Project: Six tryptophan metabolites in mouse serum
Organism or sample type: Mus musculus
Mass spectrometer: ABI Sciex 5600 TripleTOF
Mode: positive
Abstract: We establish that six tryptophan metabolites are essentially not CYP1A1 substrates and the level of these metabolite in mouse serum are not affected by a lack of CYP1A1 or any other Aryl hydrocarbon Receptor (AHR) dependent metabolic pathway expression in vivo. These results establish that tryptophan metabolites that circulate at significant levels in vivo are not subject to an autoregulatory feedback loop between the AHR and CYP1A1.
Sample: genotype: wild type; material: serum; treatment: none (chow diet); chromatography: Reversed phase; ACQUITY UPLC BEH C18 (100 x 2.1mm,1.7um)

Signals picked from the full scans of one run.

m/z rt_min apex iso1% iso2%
445.2787 11.66 2.1e2 - -
249.1858 11.66 1.6e2 - -
193.1563 11.66 1.3e2 - -
268.1879 11.70 4.9e2 - -
383.1833 11.70 4.4e2 - -
309.2065 11.70 2.6e2 - -
117.9340 11.70 1.9e2 - -
487.3069 11.70 1.7e2 - -
190.9307 11.70 1.4e2 - -
208.9429 11.70 9.8e1 - -
158.1537 11.74 8.1e2 - -
355.2083 11.74 4.3e2 - -
342.1120 11.79 9.1e2 - -
251.1254 11.79 5.5e2 - -
185.1153 11.79 3.8e2 - -
253.1802 11.79 1.7e2 - -
433.2611 11.83 3.7e2 - -
309.1690 11.83 2.7e2 - -
843.5256 11.83 2.7e2 - -
226.1798 11.83 2.3e2 - -
375.2129 11.83 2.1e2 - -
195.1020 11.83 2.1e2 - -
341.0948 11.83 1.9e2 - -
301.1399 11.83 1.6e2 - -
56.0115 11.83 1.3e2 - -
128.9508 11.83 1.2e2 - -
53.0132 11.83 1.2e2 - -
100.9560 11.83 8.2e1 - -
90.5065 11.83 7.8e1 - -
255.1580 11.87 7.7e2 - -
277.1412 11.87 7.2e2 - -
430.7806 11.87 1.9e2 - -
349.1979 11.87 1.3e2 - -
999.5079 11.87 1.2e2 - -
455.7718 11.87 1.1e2 - -
455.2713 11.92 4.3e2 - -
279.1573 11.92 4.2e2 - -
999.6076 11.92 2.9e2 - -
261.1420 11.92 1.6e2 - -
268.1902 11.92 1.4e2 - -
403.2309 11.92 8.3e1 - -
521.3113 11.96 1.7e2 - -
267.1560 12.00 3.1e2 - -
307.1870 12.00 1.3e2 - -
342.2631 12.04 4.7e2 - -
281.1716 12.04 4.7e2 - -
221.1532 12.04 4.6e2 - -
345.2039 12.04 2.7e2 - -
343.2638 12.09 4.0e2 - -
543.3259 12.09 2.5e2 - -
603.2940 12.09 2.3e2 - -
213.1088 12.13 4.7e2 - -
377.2303 12.13 4.3e2 - -
108.0803 12.13 2.6e2 - -
266.1716 12.13 2.6e2 - -
471.2383 12.13 2.2e2 - -
488.3058 12.13 1.8e2 - -
265.1787 12.13 1.7e2 - -
439.3195 12.17 1.1e3 - -
323.1822 12.22 1.1e3 - -
283.1881 12.22 4.7e2 - -
301.2003 12.22 3.7e2 - -
521.3417 12.22 2.8e2 - -
487.3008 12.22 2.6e2 - -
402.2198 12.22 1.5e2 - -
332.2111 12.26 1.3e3 - -
423.1968 12.26 1.2e3 - -
397.2190 12.26 9.1e2 - -
473.3226 12.26 8.3e2 - -
365.1935 12.26 6.7e2 - -
229.1428 12.26 5.6e2 - -
291.1559 12.26 4.9e2 - -
398.2226 12.26 4.2e2 - -
333.2073 12.26 2.8e2 - -
442.3382 12.26 2.8e2 - -
253.1420 12.30 9.4e2 - -
149.0226 12.30 4.7e2 - -
213.1461 12.30 1.9e2 - -
436.2557 12.35 6.8e2 - -
857.5403 12.35 3.0e2 - -
447.2907 12.35 2.9e2 - -
484.3182 12.35 2.6e2 - -
303.1565 12.35 2.4e2 - -
367.2133 12.35 2.1e2 - -
485.2344 12.39 8.1e2 - -
580.2999 12.39 6.4e2 - -
506.3063 12.39 4.9e2 - -
484.2914 12.39 3.5e2 - -
387.2349 12.39 2.3e2 - -
115.9630 12.39 1.5e2 - -
558.3153 12.43 1.3e3 35 -
347.1802 12.43 7.7e2 - -
482.2923 12.43 4.2e2 - -
239.1630 12.43 3.1e2 - -
411.2614 12.43 2.8e2 - -
498.2811 12.43 2.5e2 - -
237.1482 12.48 7.4e2 - -
518.3215 12.48 7.4e2 - -
572.3416 12.48 2.8e2 - -
489.3149 12.48 2.0e2 - -
387.1774 12.52 7.2e2 - -
309.2029 12.52 5.5e2 - -
469.2398 12.52 5.3e2 - -
464.2829 12.52 5.2e2 - -
679.4196 12.52 4.0e2 - -
349.1955 12.52 3.0e2 - -
796.5165 12.52 2.9e2 - -
226.1803 12.52 2.4e2 - -
572.3727 12.52 1.8e2 - -
281.1737 12.56 8.2e2 - -
307.2621 12.56 7.7e2 - -
534.3178 12.56 4.8e2 - -
483.2885 12.56 4.1e2 - -
279.1554 12.56 4.1e2 - -
503.3069 12.56 3.8e2 - -
413.2628 12.56 3.6e2 - -
366.1381 12.56 3.4e2 - -
253.1772 12.56 2.4e2 - -
480.2998 12.65 8.5e2 - -
623.3760 12.65 7.2e2 - -
513.3112 12.65 6.5e2 - -
557.3361 12.65 5.1e2 - -
495.3060 12.65 4.9e2 - -
844.5271 12.65 4.7e2 - -
579.8543 12.65 4.3e2 - -
305.1710 12.65 3.9e2 - -
251.1812 12.65 3.9e2 - -
818.5661 12.65 3.9e2 - -
790.5319 12.65 3.2e2 - -
275.1616 12.65 2.6e2 - -
233.1149 12.65 2.2e2 - -
406.7481 12.65 1.8e2 - -
265.1798 12.69 3.3e2 - -
645.3889 12.69 2.9e2 - -
335.2186 12.74 1.1e3 - -
411.2328 12.74 9.0e2 - -
567.3262 12.74 5.7e2 - -
281.1699 12.74 4.0e2 - -
353.1557 12.78 1.1e3 - -
543.3227 12.78 7.9e2 - -
794.5944 12.78 6.1e2 - -
429.2503 12.78 4.4e2 - -
398.1848 12.78 4.3e2 - -
332.2052 12.78 2.3e2 - -
241.1404 12.82 9.0e2 - -
838.5034 12.82 4.6e2 - -
449.3252 12.82 3.9e2 - -
235.1692 12.82 2.6e2 - -
390.7715 12.82 2.6e2 - -
500.3016 12.86 8.4e2 - -
790.5538 12.86 6.1e2 - -
637.4097 12.86 4.8e2 - -
399.7658 12.86 2.8e2 - -
928.4740 12.91 4.6e2 - -
608.3761 12.91 4.4e2 - -
765.5237 12.91 3.9e2 - -
505.3354 12.95 5.1e2 - -
469.3285 12.95 4.1e2 - -
385.1642 12.95 3.9e2 - -
788.6449 12.95 3.2e2 - -
406.2456 12.95 3.1e2 - -
98.9604 12.95 2.7e2 - -
810.5300 12.99 6.5e2 - -
824.5348 12.99 5.2e2 - -
849.5315 12.99 4.6e2 - -
564.3438 12.99 4.5e2 - -
536.3350 12.99 3.6e2 - -
770.0605 12.99 3.4e2 - -
295.1881 13.04 1.1e3 - -
443.2610 13.04 8.6e2 - -
786.5270 13.04 7.0e2 - -
754.5325 13.04 5.9e2 - -
880.4753 13.04 5.0e2 - -
535.3219 13.04 4.2e2 - -
126.9603 13.04 4.0e2 - -
425.2526 13.08 1.2e3 - -
615.3539 13.08 9.5e2 - -
848.5405 13.08 9.3e2 - -
835.5871 13.08 7.5e2 - -
836.5982 13.12 1.1e3 - -
297.2408 13.12 8.0e2 - -
812.5976 13.17 9.1e2 - -
801.6804 13.17 8.1e2 - -
599.5016 13.17 4.9e2 - -
409.2472 13.21 1.1e3 - -
799.0299 13.21 7.7e2 - -
267.1941 13.21 6.6e2 - -
420.7516 13.25 8.6e2 - -
411.7685 13.25 6.7e2 - -
122.0955 13.25 6.5e2 - -
570.3545 13.25 6.1e2 - -
319.1598 13.25 6.0e2 - -
825.5324 13.25 4.3e2 - -
802.0429 13.25 3.8e2 - -
663.4477 13.30 1.0e3 - -
651.4255 13.30 7.2e2 - -
339.1646 13.30 6.6e2 - -
547.3467 13.30 5.5e2 - -
497.3399 13.34 1.1e3 - -
890.7634 13.34 1.1e3 - -
465.3023 13.34 6.7e2 - -
770.5979 13.34 6.5e2 - -
407.8439 13.34 4.8e2 - -
742.5286 13.34 4.8e2 - -
798.5238 13.38 1.3e3 - -
701.5543 13.38 1.2e3 - -
782.0531 13.38 9.3e2 - -
860.4916 13.43 9.4e2 - -
820.5169 13.43 6.4e2 - -
822.5325 13.47 1.3e3 - -
498.3064 13.47 7.3e2 - -
790.6751 13.51 1.3e3 - -
934.5319 13.51 1.0e3 - -
734.5549 13.51 8.6e2 - -
796.5186 13.51 8.4e2 - -
795.5624 13.51 7.4e2 - -
835.6603 13.56 1.0e3 - -
857.5783 13.56 8.1e2 - -
791.5463 13.56 6.7e2 - -
505.3477 13.60 1.1e3 - -
765.5467 13.60 1.1e3 - -
792.7017 13.60 9.3e2 - -
83.9964 13.60 7.8e2 - -
622.3967 13.64 1.2e3 - -
419.7484 13.64 9.8e2 - -
894.6305 13.69 1.2e3 - -
731.5364 13.69 1.1e3 - -
636.3783 13.69 1.1e3 - -
397.3817 13.69 7.7e2 - -
801.6753 13.73 1.3e3 - -
846.5403 13.73 1.2e3 - -
504.3421 13.81 1.0e3 - -
384.2470 13.86 9.5e2 - -
68.0114 13.99 8.4e2 - -
398.8456 14.03 1.0e3 - -
793.7095 14.03 7.9e2 - -
585.3977 14.07 1.1e3 - -
563.3894 14.12 1.1e3 - -
721.9724 14.16 1.2e3 - -
651.4035 14.16 7.3e2 - -
83.9963 14.20 7.6e2 - -
475.3430 14.29 1.2e3 - -
764.5023 14.38 1.2e3 - -
677.4431 14.46 1.3e3 - -
98.9593 14.46 7.3e2 - -
687.4382 14.51 1.1e3 - -
352.2893 14.51 8.8e2 - -
319.1583 14.59 1.3e3 - -
801.6735 14.59 1.2e3 - -
744.5506 14.63 9.4e2 - -
805.5010 14.63 8.0e2 - -
523.8597 14.68 1.2e3 - -
774.5940 14.68 8.1e2 - -
859.6062 14.72 9.9e2 - -
849.5676 14.72 8.8e2 - -
391.2841 14.72 7.8e2 - -
763.5794 14.76 7.7e2 - -
760.9812 14.76 7.7e2 - -
713.9795 14.85 1.3e3 - -
724.5239 14.85 1.2e3 - -
588.3945 14.85 1.1e3 - -
665.4163 14.85 7.9e2 - -
406.2488 14.89 1.0e3 - -
790.5232 14.89 1.0e3 - -
425.2443 14.94 9.0e2 - -
124.0858 14.94 6.4e2 - -
497.3460 14.98 1.1e3 - -
824.6478 14.98 9.9e2 - -
814.7990 14.98 9.2e2 - -
420.2477 14.98 7.0e2 - -
788.5367 15.02 1.2e3 - -
801.5826 15.02 9.8e2 - -
718.5746 15.02 8.8e2 - -
769.5939 15.07 1.2e3 - -
842.3917 15.07 1.1e3 - -
184.0718 15.07 8.8e2 - -
816.6302 15.11 9.3e2 - -
706.5311 15.11 7.7e2 - -
903.5346 15.11 6.2e2 - -
555.3572 15.15 1.1e3 - -
227.1998 15.15 1.1e3 - -
575.3951 15.15 1.0e3 - -
397.1788 15.15 8.7e2 - -
754.5231 15.20 1.3e3 - -
778.0401 15.20 1.1e3 - -
661.4332 15.20 1.1e3 - -
247.2416 15.20 1.0e3 - -
773.5385 15.20 1.0e3 - -
780.0938 15.20 9.7e2 - -
650.9220 15.20 9.6e2 - -
800.5188 15.20 9.2e2 - -
774.5621 15.20 9.0e2 - -
771.5715 15.24 1.2e3 - -
769.5813 15.24 1.2e3 - -
868.7012 15.24 1.1e3 - -
890.7604 15.24 9.8e2 - -
625.9264 15.24 9.0e2 - -
521.3367 15.24 6.0e2 - -
337.1634 15.28 1.1e3 - -
826.5871 15.28 9.4e2 - -
725.5350 15.33 1.2e3 - -
639.4241 15.33 1.2e3 - -
594.4470 15.33 1.1e3 - -
717.5226 15.33 7.8e2 - -
840.5677 15.33 7.6e2 - -
788.6414 15.33 7.3e2 - -
723.9689 15.33 6.3e2 - -
98.9598 15.33 4.6e2 - -
533.3533 15.37 1.3e3 - -
793.0558 15.37 1.2e3 - -
716.5204 15.37 9.8e2 - -
906.5654 15.41 9.8e2 - -
770.0527 15.41 9.0e2 - -
124.9632 15.41 8.2e2 - -
406.7472 15.41 7.7e2 - -
487.2899 15.41 6.4e2 - -
628.3986 15.41 6.1e2 113 -
126.9605 15.41 5.7e2 - -
819.5641 15.45 1.0e3 - -
839.6360 15.45 7.0e2 - -
824.5411 15.50 1.1e3 - -
693.4415 15.50 8.7e2 - -
814.0431 15.54 1.1e3 - -
747.5748 15.54 9.1e2 - -
872.5454 15.54 8.9e2 - -
718.5690 15.54 7.7e2 - -
803.5262 15.54 5.1e2 - -
361.1640 15.58 1.2e3 - -
705.5835 15.58 1.2e3 - -
796.5058 15.58 1.2e3 - -
774.5852 15.58 1.1e3 - -
421.7533 15.58 1.1e3 - -
678.4342 15.58 1.0e3 - -
570.2815 15.58 9.9e2 - -
841.5671 15.58 9.6e2 - -
584.3753 15.58 7.7e2 - -
806.0765 15.58 5.7e2 - -
622.3987 15.58 5.3e2 - -
803.5416 15.63 1.0e3 - -
802.6261 15.63 8.5e2 - -
788.5334 15.63 7.6e2 - -
725.5530 15.63 6.4e2 - -
433.7531 15.63 6.1e2 - -
399.2572 15.67 9.3e2 - -
817.5870 15.67 8.8e2 - -
339.1634 15.67 8.0e2 - -
122.0953 15.67 7.3e2 - -
884.5050 15.67 6.1e2 - -
838.6311 15.71 1.2e3 - -
867.6374 15.71 1.2e3 - -
407.3437 15.71 1.2e3 - -
411.2623 15.71 9.0e2 - -
823.5917 15.71 7.2e2 - -
742.5255 15.71 7.1e2 - -
741.5281 15.71 6.3e2 - -
385.2905 15.76 1.2e3 - -
473.3419 15.76 1.1e3 - -
361.1694 15.76 9.8e2 - -
432.7521 15.76 9.8e2 - -
872.5582 15.76 9.3e2 - -
409.2472 15.76 8.7e2 - -
820.6107 15.76 8.4e2 - -
445.3647 15.76 8.2e2 - -
676.9625 15.76 7.2e2 - -
398.8374 15.76 6.6e2 - -
868.6916 15.76 6.0e2 - -
657.4289 15.80 1.0e3 - -
551.3876 15.80 9.5e2 - -
801.0372 15.80 8.9e2 - -
429.3713 15.80 8.2e2 - -
672.4474 15.84 8.4e2 - -
870.5475 15.93 1.3e3 - -
319.1578 15.93 1.2e3 - -
790.6292 15.97 8.2e2 - -
782.0978 15.97 8.2e2 - -
98.9602 15.97 5.1e2 - -
749.5271 16.02 1.3e3 - -
798.5867 16.02 1.0e3 - -
747.5593 16.02 9.3e2 - -
841.3345 16.06 1.1e3 - -
752.4855 16.06 8.2e2 - -
497.3400 16.06 4.8e2 - -
813.5452 16.10 1.0e3 - -
806.0554 16.10 9.0e2 - -
772.5271 16.10 7.4e2 - -
408.7457 16.10 6.7e2 - -
407.3408 16.10 6.5e2 - -
339.1617 16.10 5.4e2 - -
799.5298 16.15 1.2e3 112 -
904.4731 16.15 9.9e2 - -
793.0485 16.15 8.2e2 - -
859.5947 16.15 6.6e2 - -
795.0564 16.15 4.5e2 - -
754.5559 16.19 1.1e3 - -
411.2599 16.19 1.1e3 - -
711.5446 16.19 9.9e2 - -
864.5549 16.19 9.8e2 - -
874.5748 16.19 8.3e2 - -
836.6102 16.19 7.9e2 - -
791.5662 16.19 7.6e2 - -
